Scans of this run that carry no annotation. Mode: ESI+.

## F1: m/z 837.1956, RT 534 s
146.982 = 3%;
167.056 = 6%;
184.072 = 5%;
226.952 = 7%;
239.094 = 7%;
240.096 = 5%;
241.089 = 3%;
299.060 = 10%;
300.058 = 5%;
301.055 = 5%;
355.066 = 9%;
356.069 = 8%;
357.069 = 8%;
358.072 = 4%;
359.032 = 7%;
361.026 = 4%;
417.038 = 3%;
837.197 = 100%

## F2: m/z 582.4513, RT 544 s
135.003 = 5%;
175.033 = 6%;
176.059 = 9%;
184.889 = 8%;
218.918 = 9%;
227.942 = 7%;
244.982 = 6%;
250.241 = 5%;
276.149 = 5%;
276.193 = 23%;
277.197 = 8%;
298.180 = 28%;
299.167 = 7%;
579.517 = 8%;
582.449 = 100%

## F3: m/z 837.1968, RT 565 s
146.982 = 7%;
158.964 = 18%;
200.949 = 6%;
226.952 = 39%;
239.096 = 16%;
240.100 = 9%;
299.046 = 9%;
301.058 = 18%;
355.061 = 10%;
356.071 = 10%;
357.064 = 8%;
359.026 = 8%;
362.924 = 17%;
560.498 = 10%;
561.512 = 7%;
698.599 = 7%;
699.635 = 7%;
837.197 = 100%

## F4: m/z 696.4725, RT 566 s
158.961 = 8%;
200.941 = 4%;
216.924 = 7%;
218.920 = 10%;
226.949 = 23%;
560.432 = 16%;
560.500 = 100%;
561.502 = 53%;
562.503 = 13%

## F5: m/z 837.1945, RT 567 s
158.963 = 19%;
167.054 = 7%;
200.958 = 7%;
225.039 = 9%;
226.951 = 48%;
239.097 = 16%;
240.096 = 7%;
299.058 = 22%;
301.057 = 9%;
355.070 = 11%;
356.071 = 14%;
357.068 = 11%;
359.021 = 7%;
360.031 = 8%;
362.928 = 11%;
560.503 = 9%;
698.637 = 15%;
837.195 = 100%

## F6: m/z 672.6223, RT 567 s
135.002 = 10%;
158.966 = 12%;
200.954 = 22%;
206.886 = 6%;
216.908 = 5%;
218.916 = 12%;
226.950 = 20%;
250.883 = 5%;
264.273 = 5%;
292.290 = 20%;
293.294 = 5%;
404.897 = 5%;
560.488 = 11%;
669.651 = 6%;
672.620 = 100%

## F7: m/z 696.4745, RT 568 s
135.001 = 4%;
158.966 = 5%;
200.942 = 9%;
216.919 = 16%;
218.923 = 8%;
226.947 = 16%;
227.958 = 6%;
560.368 = 5%;
560.497 = 100%;
561.366 = 5%;
561.485 = 29%;
562.482 = 6%

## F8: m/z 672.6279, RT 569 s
135.005 = 4%;
158.964 = 2%;
164.926 = 4%;
172.039 = 3%;
173.059 = 3%;
200.953 = 4%;
216.928 = 7%;
218.906 = 3%;
292.292 = 8%;
295.953 = 2%;
336.903 = 3%;
672.623 = 100%

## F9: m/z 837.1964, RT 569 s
149.046 = 7%;
226.952 = 66%;
227.948 = 7%;
239.095 = 11%;
240.079 = 7%;
294.930 = 10%;
299.058 = 12%;
300.066 = 9%;
355.028 = 7%;
355.061 = 18%;
356.072 = 10%;
357.071 = 17%;
360.030 = 8%;
362.930 = 16%;
430.917 = 12%;
560.505 = 8%;
698.641 = 12%;
837.196 = 100%

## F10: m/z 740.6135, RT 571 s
135.000 = 5%;
146.987 = 5%;
184.069 = 9%;
200.955 = 19%;
202.997 = 6%;
216.917 = 20%;
218.907 = 13%;
226.955 = 13%;
270.957 = 5%;
672.472 = 7%;
672.546 = 19%;
672.619 = 100%;
673.526 = 11%;
673.628 = 47%;
674.604 = 14%;
674.638 = 19%;
675.631 = 4%

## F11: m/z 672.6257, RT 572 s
135.008 = 1%;
140.971 = 1%;
158.961 = 1%;
200.915 = 1%;
200.951 = 4%;
216.916 = 2%;
226.957 = 1%;
258.998 = 1%;
270.976 = 1%;
280.298 = 1%;
292.272 = 1%;
292.298 = 1%;
329.900 = 1%;
394.843 = 1%;
410.839 = 1%;
411.881 = 1%;
672.626 = 100%

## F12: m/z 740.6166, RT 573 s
200.958 = 14%;
216.920 = 4%;
226.958 = 4%;
672.507 = 6%;
672.630 = 100%;
673.493 = 4%;
673.628 = 51%;
674.631 = 11%

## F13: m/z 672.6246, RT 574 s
135.002 = 1%;
200.954 = 1%;
216.923 = 1%;
292.297 = 2%;
607.565 = 1%;
672.623 = 100%

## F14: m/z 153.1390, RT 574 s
96.080 = 9%;
124.085 = 5%;
125.108 = 13%;
151.098 = 4%;
153.137 = 100%

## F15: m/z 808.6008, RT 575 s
146.981 = 7%;
184.076 = 5%;
270.981 = 6%;
336.927 = 5%;
672.512 = 7%;
672.625 = 100%;
673.630 = 46%;
674.632 = 13%

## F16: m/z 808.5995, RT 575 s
158.964 = 5%;
184.067 = 5%;
200.953 = 7%;
216.920 = 5%;
672.459 = 5%;
672.624 = 100%;
673.622 = 52%;
674.635 = 14%

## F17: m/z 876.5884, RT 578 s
146.978 = 4%;
158.965 = 100%;
216.909 = 6%;
226.952 = 80%;
227.960 = 5%;
362.917 = 4%;
672.628 = 22%;
673.626 = 10%

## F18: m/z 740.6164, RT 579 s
672.625 = 100%;
673.629 = 50%;
674.634 = 12%

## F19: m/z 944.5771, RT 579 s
158.964 = 23%;
226.952 = 100%;
294.940 = 7%;
672.619 = 11%

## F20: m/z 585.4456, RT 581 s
134.997 = 8%;
136.033 = 5%;
158.960 = 12%;
176.067 = 7%;
190.915 = 6%;
200.948 = 6%;
226.949 = 6%;
243.829 = 5%;
276.199 = 6%;
529.342 = 6%;
529.385 = 7%;
583.411 = 5%;
583.852 = 6%;
585.448 = 100%

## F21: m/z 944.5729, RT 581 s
158.964 = 30%;
226.951 = 100%;
227.957 = 5%;
294.940 = 9%;
672.632 = 19%;
673.642 = 11%

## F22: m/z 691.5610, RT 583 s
134.996 = 8%;
158.963 = 24%;
216.148 = 5%;
216.922 = 25%;
218.923 = 8%;
226.948 = 37%;
282.288 = 5%;
294.944 = 5%;
323.143 = 5%;
323.220 = 100%;
324.223 = 46%;
362.941 = 5%;
370.330 = 5%;
486.164 = 5%;
689.496 = 6%;
691.565 = 51%

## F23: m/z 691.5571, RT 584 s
122.980 = 6%;
158.960 = 11%;
216.924 = 29%;
218.905 = 5%;
226.951 = 24%;
227.957 = 7%;
284.873 = 4%;
323.220 = 100%;
324.219 = 17%;
325.164 = 4%;
352.896 = 5%;
421.229 = 5%;
553.430 = 4%;
691.560 = 47%

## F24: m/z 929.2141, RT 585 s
158.966 = 11%;
208.891 = 6%;
216.927 = 27%;
218.921 = 6%;
226.956 = 15%;
237.065 = 5%;
267.222 = 4%;
294.935 = 6%;
309.958 = 4%;
315.006 = 5%;
361.029 = 4%;
464.969 = 4%;
470.813 = 4%;
598.845 = 4%;
672.623 = 9%;
673.619 = 5%;
927.212 = 14%;
929.227 = 100%

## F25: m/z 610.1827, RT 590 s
135.003 = 12%;
167.055 = 58%;
200.952 = 41%;
239.092 = 100%;
240.096 = 25%;
241.094 = 14%;
281.050 = 18%;
285.007 = 71%;
286.007 = 17%;
299.058 = 79%;
300.062 = 18%;
303.013 = 27%;
344.974 = 20%;
355.067 = 94%;
356.071 = 40%;
357.060 = 26%;
373.079 = 20%;
418.996 = 27%

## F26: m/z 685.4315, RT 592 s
216.921 = 1%;
685.430 = 100%

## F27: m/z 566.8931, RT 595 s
135.006 = 4%;
158.964 = 83%;
162.048 = 6%;
176.973 = 4%;
226.952 = 100%;
227.954 = 5%;
234.923 = 4%;
252.264 = 10%;
253.278 = 7%;
264.270 = 86%;
265.273 = 17%;
266.273 = 7%;
282.280 = 15%;
283.272 = 4%;
294.936 = 7%;
297.132 = 4%

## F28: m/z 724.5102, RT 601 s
135.000 = 10%;
158.963 = 6%;
216.928 = 7%;
226.955 = 11%;
314.981 = 4%;
588.539 = 28%;
589.535 = 12%;
685.271 = 5%;
685.433 = 100%;
686.360 = 5%;
686.439 = 39%;
687.412 = 7%;
687.446 = 9%

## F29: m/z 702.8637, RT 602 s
158.964 = 33%;
184.071 = 8%;
216.917 = 5%;
218.925 = 4%;
226.951 = 100%;
227.952 = 6%;
228.950 = 6%;
294.927 = 5%;
335.162 = 5%;
335.216 = 37%;
336.205 = 6%;
362.936 = 8%;
430.892 = 6%

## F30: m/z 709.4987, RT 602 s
200.942 = 13%;
216.912 = 9%;
218.918 = 8%;
226.923 = 7%;
226.952 = 9%;
233.913 = 8%;
243.949 = 8%;
303.237 = 8%;
311.012 = 8%;
337.251 = 7%;
361.267 = 6%;
551.336 = 13%;
641.409 = 11%;
641.474 = 41%;
641.516 = 100%;
642.393 = 9%;
642.507 = 38%;
643.511 = 13%

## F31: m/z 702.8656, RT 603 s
158.964 = 26%;
184.068 = 10%;
226.950 = 100%;
227.953 = 13%;
294.934 = 8%;
335.220 = 31%;
336.212 = 5%;
362.919 = 13%

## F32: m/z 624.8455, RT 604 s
156.984 = 6%;
158.967 = 26%;
200.954 = 9%;
216.922 = 29%;
218.918 = 16%;
226.952 = 54%;
340.347 = 10%;
393.980 = 10%;
413.975 = 6%;
475.988 = 11%;
477.990 = 16%;
539.945 = 9%;
540.000 = 17%;
558.017 = 24%;
622.020 = 100%;
622.932 = 6%;
622.972 = 9%;
623.037 = 22%

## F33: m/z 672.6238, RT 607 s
120.991 = 4%;
135.005 = 6%;
158.964 = 5%;
162.049 = 7%;
198.947 = 4%;
200.946 = 21%;
202.987 = 5%;
204.063 = 4%;
216.926 = 8%;
226.949 = 14%;
227.954 = 4%;
231.129 = 4%;
345.097 = 4%;
603.475 = 6%;
603.503 = 6%;
614.536 = 4%;
630.393 = 4%;
672.621 = 100%

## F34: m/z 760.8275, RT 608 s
146.005 = 6%;
158.963 = 12%;
184.069 = 87%;
200.951 = 8%;
216.920 = 28%;
218.921 = 22%;
226.893 = 8%;
226.951 = 100%;
260.958 = 5%;
270.979 = 6%;
284.908 = 10%;
294.946 = 9%;
352.884 = 17%;
354.896 = 6%;
362.933 = 13%;
420.872 = 13%;
421.241 = 8%;
691.496 = 6%

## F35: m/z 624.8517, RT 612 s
158.963 = 32%;
200.946 = 5%;
216.925 = 26%;
226.950 = 52%;
455.967 = 5%;
475.974 = 7%;
477.985 = 9%;
539.991 = 14%;
553.448 = 4%;
558.010 = 5%;
621.889 = 6%;
621.932 = 9%;
622.030 = 100%;
623.034 = 15%

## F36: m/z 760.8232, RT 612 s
135.007 = 10%;
158.938 = 6%;
158.965 = 29%;
184.074 = 77%;
185.042 = 6%;
200.909 = 7%;
200.954 = 10%;
216.921 = 40%;
218.888 = 7%;
218.922 = 18%;
226.951 = 100%;
227.957 = 10%;
294.943 = 7%;
352.900 = 13%;
362.919 = 8%;
420.886 = 11%;
693.513 = 6%;
758.597 = 8%

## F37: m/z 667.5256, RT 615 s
134.999 = 15%;
158.958 = 10%;
190.924 = 6%;
200.953 = 30%;
226.946 = 26%;
266.289 = 5%;
278.284 = 39%;
279.256 = 6%;
279.282 = 10%;
311.288 = 100%;
312.291 = 19%;
313.304 = 5%;
324.890 = 5%;
339.331 = 5%;
602.477 = 5%;
602.526 = 7%;
646.647 = 5%;
667.525 = 39%

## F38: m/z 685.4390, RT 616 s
134.998 = 6%;
158.966 = 9%;
158.992 = 5%;
200.952 = 16%;
208.963 = 6%;
211.193 = 6%;
216.924 = 26%;
218.908 = 8%;
226.953 = 37%;
251.024 = 6%;
315.203 = 7%;
398.980 = 6%;
615.510 = 7%;
616.496 = 8%;
616.534 = 6%;
617.564 = 10%;
646.986 = 6%;
685.436 = 100%

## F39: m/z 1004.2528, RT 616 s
146.976 = 8%;
158.964 = 15%;
174.951 = 6%;
216.919 = 13%;
218.906 = 6%;
226.950 = 100%;
270.979 = 10%;
294.933 = 8%;
355.067 = 9%;
359.028 = 5%;
362.924 = 13%;
373.101 = 5%;
396.917 = 7%;
430.912 = 16%;
598.855 = 6%;
667.338 = 7%;
802.534 = 5%;
1004.248 = 86%

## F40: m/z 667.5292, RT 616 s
135.002 = 15%;
158.966 = 10%;
200.953 = 17%;
216.912 = 8%;
218.919 = 8%;
226.947 = 39%;
270.969 = 20%;
278.285 = 67%;
279.283 = 8%;
296.299 = 8%;
311.219 = 6%;
311.290 = 100%;
312.261 = 7%;
312.294 = 28%;
336.920 = 6%;
602.499 = 6%;
602.550 = 8%;
667.526 = 52%

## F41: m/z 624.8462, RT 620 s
158.965 = 19%;
163.052 = 5%;
216.872 = 6%;
216.925 = 29%;
218.919 = 10%;
226.952 = 52%;
331.947 = 8%;
373.946 = 5%;
393.922 = 6%;
393.976 = 9%;
420.868 = 5%;
477.987 = 13%;
498.004 = 5%;
539.938 = 5%;
539.987 = 11%;
557.980 = 5%;
622.029 = 100%;
623.031 = 32%

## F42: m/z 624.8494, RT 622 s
134.996 = 4%;
158.960 = 11%;
200.952 = 7%;
216.924 = 29%;
218.919 = 5%;
226.952 = 26%;
351.959 = 4%;
393.979 = 4%;
413.964 = 5%;
415.967 = 4%;
476.003 = 8%;
477.983 = 5%;
540.000 = 17%;
541.000 = 5%;
621.927 = 5%;
622.026 = 100%;
623.034 = 23%

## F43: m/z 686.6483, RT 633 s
121.107 = 5%;
158.966 = 17%;
208.891 = 8%;
216.928 = 13%;
218.904 = 5%;
226.910 = 6%;
226.952 = 19%;
301.213 = 13%;
319.229 = 57%;
320.197 = 5%;
320.241 = 7%;
616.560 = 10%;
617.479 = 7%;
617.532 = 20%;
618.405 = 5%;
618.507 = 7%;
683.630 = 5%;
686.643 = 100%

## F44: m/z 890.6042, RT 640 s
135.001 = 5%;
158.962 = 67%;
216.920 = 11%;
225.110 = 5%;
226.951 = 100%;
227.955 = 6%;
270.977 = 11%;
317.203 = 4%;
362.943 = 5%;
387.023 = 5%;
410.960 = 4%;
416.961 = 5%;
430.906 = 6%;
452.952 = 4%;
616.559 = 7%;
686.647 = 12%;
820.647 = 6%;
821.620 = 5%

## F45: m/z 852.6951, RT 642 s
135.004 = 14%;
146.982 = 6%;
158.967 = 8%;
184.082 = 6%;
226.951 = 45%;
228.962 = 6%;
294.921 = 6%;
383.183 = 6%;
626.924 = 6%;
716.656 = 15%;
717.588 = 7%;
718.597 = 8%;
718.656 = 10%;
719.685 = 9%;
852.684 = 100%

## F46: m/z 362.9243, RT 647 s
158.965 = 100%;
162.045 = 7%;
200.808 = 5%;
214.084 = 5%;
226.947 = 18%;
243.101 = 8%;
361.112 = 10%;
361.152 = 10%;
361.330 = 5%

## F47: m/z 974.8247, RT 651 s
158.961 = 18%;
226.953 = 100%;
227.959 = 9%;
270.956 = 6%;
270.980 = 12%;
294.940 = 18%;
336.933 = 8%;
362.850 = 6%;
362.924 = 79%;
394.897 = 5%;
397.982 = 5%;
430.919 = 44%;
431.921 = 6%;
498.910 = 21%;
566.858 = 5%;
566.897 = 10%;
702.867 = 7%;
906.753 = 6%

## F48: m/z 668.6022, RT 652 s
134.991 = 5%;
158.966 = 14%;
176.067 = 9%;
200.943 = 8%;
216.921 = 7%;
226.951 = 100%;
260.954 = 6%;
265.276 = 14%;
270.977 = 16%;
294.947 = 6%;
302.282 = 6%;
311.233 = 9%;
311.294 = 9%;
362.935 = 13%;
462.826 = 5%;
648.659 = 7%;
666.639 = 8%;
668.605 = 28%

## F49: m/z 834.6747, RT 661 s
158.965 = 10%;
226.951 = 100%;
270.980 = 8%;
294.940 = 8%;
362.930 = 27%;
430.909 = 15%;
498.870 = 6%

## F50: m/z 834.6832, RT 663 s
158.914 = 5%;
158.963 = 14%;
226.897 = 8%;
226.951 = 100%;
270.953 = 4%;
270.977 = 6%;
294.929 = 19%;
362.874 = 9%;
362.928 = 24%;
422.961 = 5%;
430.902 = 21%;
834.677 = 58%

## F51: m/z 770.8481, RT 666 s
158.963 = 25%;
226.951 = 100%;
227.957 = 5%;
294.939 = 7%;
362.927 = 13%;
430.908 = 6%

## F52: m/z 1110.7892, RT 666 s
158.971 = 8%;
226.907 = 11%;
226.951 = 100%;
336.922 = 8%;
362.883 = 13%;
362.928 = 29%;
364.920 = 7%;
430.915 = 52%;
498.873 = 27%;
498.905 = 28%;
566.840 = 11%;
566.882 = 28%;
634.869 = 13%;
702.882 = 8%;
770.864 = 7%;
834.708 = 15%;
836.609 = 7%;
838.837 = 7%

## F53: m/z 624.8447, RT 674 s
158.964 = 15%;
200.951 = 12%;
216.919 = 17%;
218.918 = 8%;
226.952 = 11%;
233.887 = 5%;
236.929 = 6%;
270.974 = 7%;
287.963 = 5%;
393.889 = 5%;
421.232 = 9%;
475.976 = 5%;
477.987 = 9%;
539.999 = 17%;
558.023 = 5%;
621.920 = 6%;
622.027 = 100%;
623.027 = 25%

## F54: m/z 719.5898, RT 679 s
135.008 = 8%;
158.968 = 17%;
200.949 = 6%;
226.952 = 43%;
242.931 = 5%;
243.935 = 12%;
244.980 = 7%;
270.990 = 5%;
304.929 = 5%;
312.018 = 6%;
312.040 = 9%;
349.226 = 14%;
350.242 = 5%;
351.173 = 11%;
351.248 = 100%;
352.251 = 20%;
717.580 = 14%;
719.594 = 76%

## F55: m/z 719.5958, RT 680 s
135.006 = 6%;
158.966 = 4%;
200.951 = 4%;
226.952 = 23%;
349.233 = 11%;
351.248 = 100%;
352.255 = 15%;
717.581 = 4%;
719.590 = 59%

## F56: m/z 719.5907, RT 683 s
226.950 = 8%;
349.228 = 5%;
351.248 = 100%;
352.253 = 19%;
719.594 = 59%

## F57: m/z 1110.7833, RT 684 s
134.999 = 11%;
158.964 = 11%;
226.952 = 100%;
270.979 = 10%;
294.929 = 7%;
362.921 = 70%;
363.900 = 7%;
430.911 = 45%;
432.907 = 7%;
433.944 = 10%;
498.838 = 7%;
498.909 = 38%;
566.891 = 23%;
568.897 = 8%;
634.857 = 16%;
702.857 = 17%;
770.825 = 10%;
906.845 = 7%

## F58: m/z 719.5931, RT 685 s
226.948 = 4%;
351.248 = 100%;
352.252 = 21%;
719.591 = 55%

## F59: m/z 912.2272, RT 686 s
135.004 = 9%;
158.965 = 16%;
226.919 = 9%;
226.952 = 44%;
239.095 = 20%;
241.088 = 7%;
243.940 = 11%;
270.971 = 10%;
301.055 = 7%;
336.926 = 7%;
344.972 = 7%;
355.061 = 8%;
358.059 = 7%;
359.016 = 11%;
367.108 = 7%;
430.085 = 8%;
430.920 = 12%;
912.223 = 100%

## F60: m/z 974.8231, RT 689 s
158.966 = 15%;
226.951 = 100%;
227.953 = 8%;
270.989 = 6%;
294.948 = 16%;
362.926 = 50%;
430.848 = 8%;
430.909 = 46%;
431.893 = 5%;
431.926 = 7%;
498.900 = 18%;
566.872 = 10%;
567.894 = 5%;
569.886 = 5%;
634.862 = 4%;
911.193 = 10%

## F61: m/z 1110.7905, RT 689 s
158.957 = 6%;
226.952 = 82%;
270.973 = 7%;
294.943 = 13%;
336.930 = 6%;
362.929 = 43%;
363.929 = 9%;
430.776 = 8%;
430.822 = 9%;
430.915 = 100%;
431.923 = 7%;
498.897 = 22%;
566.880 = 26%;
634.815 = 6%;
634.896 = 10%;
702.849 = 7%;
702.898 = 15%;
770.825 = 7%

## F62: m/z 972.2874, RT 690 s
158.967 = 17%;
226.952 = 100%;
227.959 = 11%;
294.934 = 13%;
295.941 = 5%;
362.924 = 62%;
363.922 = 5%;
430.908 = 30%;
498.899 = 10%;
566.043 = 5%;
566.882 = 5%

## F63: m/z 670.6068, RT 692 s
135.000 = 11%;
158.954 = 6%;
158.974 = 6%;
200.946 = 6%;
204.039 = 5%;
213.104 = 6%;
226.895 = 9%;
226.953 = 43%;
227.965 = 9%;
248.951 = 6%;
265.034 = 5%;
270.974 = 7%;
312.306 = 14%;
362.897 = 6%;
465.003 = 8%;
467.100 = 5%;
467.278 = 5%;
670.609 = 100%

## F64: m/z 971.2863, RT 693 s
135.009 = 13%;
158.967 = 10%;
226.952 = 100%;
227.964 = 7%;
270.977 = 12%;
294.933 = 15%;
362.925 = 40%;
420.889 = 4%;
430.912 = 49%;
431.923 = 5%;
463.164 = 4%;
466.261 = 5%;
498.863 = 6%;
498.918 = 11%;
556.885 = 5%;
566.907 = 4%

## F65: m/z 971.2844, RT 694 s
134.992 = 5%;
158.964 = 19%;
226.951 = 100%;
270.967 = 6%;
292.964 = 5%;
294.938 = 24%;
355.951 = 6%;
362.880 = 8%;
362.923 = 33%;
363.928 = 6%;
418.989 = 5%;
430.855 = 5%;
430.909 = 35%;
431.933 = 5%;
498.898 = 11%;
518.841 = 5%;
548.056 = 4%;
702.868 = 5%

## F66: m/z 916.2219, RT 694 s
158.964 = 5%;
226.951 = 21%;
294.942 = 5%;
912.221 = 43%;
913.218 = 100%;
914.217 = 75%;
916.221 = 22%

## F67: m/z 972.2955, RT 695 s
158.964 = 8%;
200.954 = 5%;
226.952 = 100%;
227.964 = 9%;
270.969 = 6%;
294.905 = 8%;
294.937 = 18%;
362.865 = 6%;
362.923 = 43%;
364.014 = 4%;
430.913 = 51%;
431.912 = 5%;
498.888 = 15%;
566.905 = 11%;
635.885 = 4%;
644.604 = 5%

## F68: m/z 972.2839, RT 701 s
158.968 = 15%;
226.890 = 7%;
226.950 = 100%;
270.975 = 5%;
294.933 = 19%;
362.925 = 41%;
406.936 = 5%;
430.866 = 11%;
430.915 = 36%;
498.908 = 14%;
566.898 = 7%;
700.668 = 7%;
701.678 = 4%

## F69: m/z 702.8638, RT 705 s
158.962 = 31%;
226.901 = 7%;
226.952 = 100%;
294.940 = 5%;
362.923 = 6%;
700.657 = 53%

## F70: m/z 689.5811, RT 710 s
135.004 = 8%;
175.151 = 9%;
216.920 = 10%;
226.949 = 14%;
317.212 = 9%;
319.160 = 9%;
319.223 = 100%;
320.223 = 13%;
321.149 = 10%;
321.180 = 10%;
321.236 = 83%;
322.246 = 10%;
686.395 = 11%;
686.432 = 14%;
687.321 = 9%;
687.472 = 10%;
687.578 = 37%;
689.579 = 41%

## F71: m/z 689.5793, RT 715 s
123.096 = 4%;
147.119 = 4%;
158.963 = 9%;
175.155 = 5%;
226.949 = 7%;
319.151 = 8%;
319.221 = 100%;
320.162 = 4%;
320.221 = 30%;
321.180 = 7%;
321.234 = 68%;
322.239 = 15%;
686.427 = 9%;
687.444 = 7%;
687.558 = 40%;
689.577 = 59%

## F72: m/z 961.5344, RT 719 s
135.002 = 6%;
158.965 = 52%;
216.921 = 6%;
226.949 = 100%;
294.943 = 12%;
430.917 = 6%;
689.576 = 6%

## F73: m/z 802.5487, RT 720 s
146.973 = 8%;
158.962 = 12%;
226.888 = 7%;
226.949 = 100%;
256.961 = 7%;
294.932 = 8%;
362.917 = 15%;
363.934 = 8%;
392.884 = 8%;
430.918 = 24%;
566.894 = 10%;
619.473 = 20%;
620.470 = 14%;
743.328 = 8%;
743.460 = 9%;
744.471 = 7%;
745.459 = 9%;
802.537 = 31%

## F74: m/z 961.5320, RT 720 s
110.066 = 6%;
134.998 = 10%;
158.965 = 51%;
216.924 = 7%;
226.897 = 8%;
226.952 = 100%;
227.948 = 6%;
228.951 = 7%;
270.973 = 5%;
294.936 = 9%;
319.210 = 5%;
362.933 = 10%;
430.924 = 7%;
465.210 = 5%;
498.887 = 6%;
570.455 = 5%;
689.574 = 5%;
895.731 = 7%

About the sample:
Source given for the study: animalia
Acquired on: maXis
Preparation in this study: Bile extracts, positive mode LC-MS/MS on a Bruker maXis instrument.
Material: bile
Method: positive mode LC-MS/MS, maXis
Project: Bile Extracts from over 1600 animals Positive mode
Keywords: Bile Acids, Animals, Bile Salts
